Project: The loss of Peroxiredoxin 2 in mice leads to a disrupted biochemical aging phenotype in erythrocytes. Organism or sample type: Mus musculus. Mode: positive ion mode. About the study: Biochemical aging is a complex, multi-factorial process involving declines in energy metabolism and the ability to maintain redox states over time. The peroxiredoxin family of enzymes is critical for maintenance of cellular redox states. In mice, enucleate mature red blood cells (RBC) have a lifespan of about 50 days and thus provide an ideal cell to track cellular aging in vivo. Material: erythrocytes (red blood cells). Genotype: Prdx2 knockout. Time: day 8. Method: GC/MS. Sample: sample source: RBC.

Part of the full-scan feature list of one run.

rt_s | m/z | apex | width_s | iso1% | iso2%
1039 | 328.0 | 6.5e4 | 7 | - | -
1039 | 145.3 | 6.2e4 | 2 | - | -
1039 | 189.1 | 8.0e4 | 1 | - | -
1039 | 204.4 | 7.7e4 | 3 | - | -
1039 | 131.2 | 7.6e4 | 3 | - | -
1039 | 77.1 | 6.4e4 | 2 | - | -
1039 | 264.7 | 6.2e4 | 2 | - | -
1039 | 176.5 | 5.8e4 | 2 | - | -
1040 | 266.7 | 1.2e5 | 4 | - | -
1040 | 115.0 | 6.5e4 | 4 | - | -
1040 | 340.3 | 7.5e4 | 3 | - | -
1040 | 119.1 | 7.1e4 | 5 | - | -
1041 | 415.2 | 9.6e4 | 2 | - | -
1041 | 190.5 | 1.0e5 | 2 | - | -
1041 | 356.3 | 1.0e5 | 1 | - | -
1041 | 284.0 | 6.6e4 | 1 | - | -
1041 | 194.1 | 6.3e4 | 4 | - | -
1041 | 328.2 | 8.3e4 | 2 | - | -
1041 | 91.0 | 6.2e4 | 2 | - | -
1041 | 146.4 | 1.4e5 | 1 | - | -
1041 | 251.1 | 8.6e4 | 5 | - | -
1042 | 161.1 | 6.1e4 | 2 | - | -
1042 | 326.2 | 8.2e4 | 1 | - | -
1042 | 430.3 | 6.3e4 | 3 | - | -
1043 | 69.1 | 6.6e4 | 1 | - | -
1043 | 129.0 | 8.7e4 | 2 | - | -
1043 | 354.7 | 8.4e4 | 2 | - | -
1043 | 219.0 | 7.4e4 | 2 | - | -
1043 | 146.1 | 9.8e4 | 2 | - | -
1043 | 221.2 | 2.4e5 | 9 | - | -
1043 | 117.2 | 1.0e5 | 1 | - | -
1043 | 310.6 | 7.3e4 | 1 | - | -
1044 | 325.0 | 1.9e5 | 5 | 31 | -
1044 | 71.9 | 8.3e4 | 6 | - | -
1044 | 197.2 | 5.9e4 | 2 | - | -
1044 | 431.2 | 6.5e4 | 1 | - | -
1044 | 280.2 | 1.3e5 | 2 | - | -
1044 | 266.3 | 9.0e4 | 2 | - | -
1044 | 134.8 | 6.6e4 | 5 | - | -
1044 | 133.0 | 2.3e5 | 3 | - | -
1044 | 205.4 | 1.9e5 | 6 | - | -
1044 | 344.2 | 6.8e4 | 2 | - | -
1044 | 222.7 | 5.9e4 | 2 | - | -
1045 | 145.1 | 8.2e4 | 3 | - | -
1045 | 178.2 | 6.4e4 | 2 | - | -
1045 | 176.3 | 6.2e4 | 4 | - | -
1045 | 193.1 | 2.6e5 | 3 | - | -
1045 | 75.3 | 1.2e5 | 2 | - | -
1045 | 71.2 | 8.5e4 | 2 | - | -
1045 | 416.0 | 6.6e4 | 1 | - | -
1045 | 191.9 | 9.0e4 | 2 | - | -
1045 | 210.1 | 8.8e4 | 4 | - | -
1045 | 222.1 | 7.8e4 | 2 | - | -
1046 | 148.1 | 1.4e5 | 4 | - | -
1046 | 264.6 | 6.4e4 | 2 | - | -
1046 | 72.3 | 2.2e5 | 1 | - | -
1046 | 146.0 | 8.5e4 | 2 | - | -
1046 | 97.0 | 8.1e4 | 2 | - | -
1046 | 57.1 | 7.0e4 | 1 | - | -
1046 | 69.1 | 6.6e4 | 2 | - | -
1046 | 399.1 | 6.8e4 | 2 | - | -
1046 | 295.1 | 6.6e4 | 2 | - | -
1047 | 204.8 | 1.2e5 | 4 | - | -
1047 | 95.2 | 6.7e4 | 3 | - | -
1047 | 328.2 | 5.8e4 | 2 | - | -
1047 | 429.9 | 8.3e4 | 2 | - | -
1047 | 265.3 | 7.6e4 | 1 | - | -
1047 | 119.1 | 8.0e4 | 7 | - | -
1047 | 428.7 | 8.8e4 | 1 | - | -
1047 | 340.3 | 6.8e4 | 3 | - | -
1048 | 279.7 | 1.1e5 | 1 | - | -
1048 | 132.1 | 7.3e4 | 1 | - | -
1048 | 343.1 | 1.5e5 | 4 | - | -
1048 | 55.1 | 8.5e4 | 10 | - | -
1048 | 326.0 | 8.1e4 | 1 | - | -
1048 | 190.2 | 7.5e4 | 2 | - | -
1048 | 356.2 | 8.0e4 | 2 | - | -
1048 | 284.2 | 6.4e4 | 2 | - | -
1049 | 192.1 | 1.5e5 | 3 | - | -
1049 | 145.4 | 7.0e4 | 1 | - | -
1049 | 327.1 | 2.2e5 | 10 | - | -
1049 | 220.9 | 1.1e5 | 1 | - | -
1049 | 77.0 | 7.9e4 | 3 | - | -
1050 | 132.6 | 1.3e5 | 2 | - | -
1050 | 328.0 | 7.7e4 | 2 | - | -
1050 | 178.1 | 6.1e4 | 2 | - | -
1050 | 146.2 | 9.6e4 | 2 | - | -
1050 | 134.3 | 7.8e4 | 1 | - | -
1051 | 177.1 | 9.0e4 | 4 | - | -
1051 | 354.8 | 7.8e4 | 2 | - | -
1051 | 131.1 | 6.3e4 | 2 | - | -
1051 | 72.2 | 1.5e5 | 3 | - | -
1051 | 148.0 | 1.1e5 | 2 | - | -
1052 | 325.9 | 8.4e4 | 3 | - | -
1052 | 194.2 | 6.3e4 | 1 | - | -
1052 | 96.7 | 1.1e5 | 4 | - | -
1052 | 280.2 | 1.2e5 | 5 | - | -
1052 | 135.2 | 1.1e5 | 3 | - | -
1052 | 313.4 | 9.5e4 | 2 | 23 | -
1053 | 401.1 | 7.7e4 | 2 | 34 | -
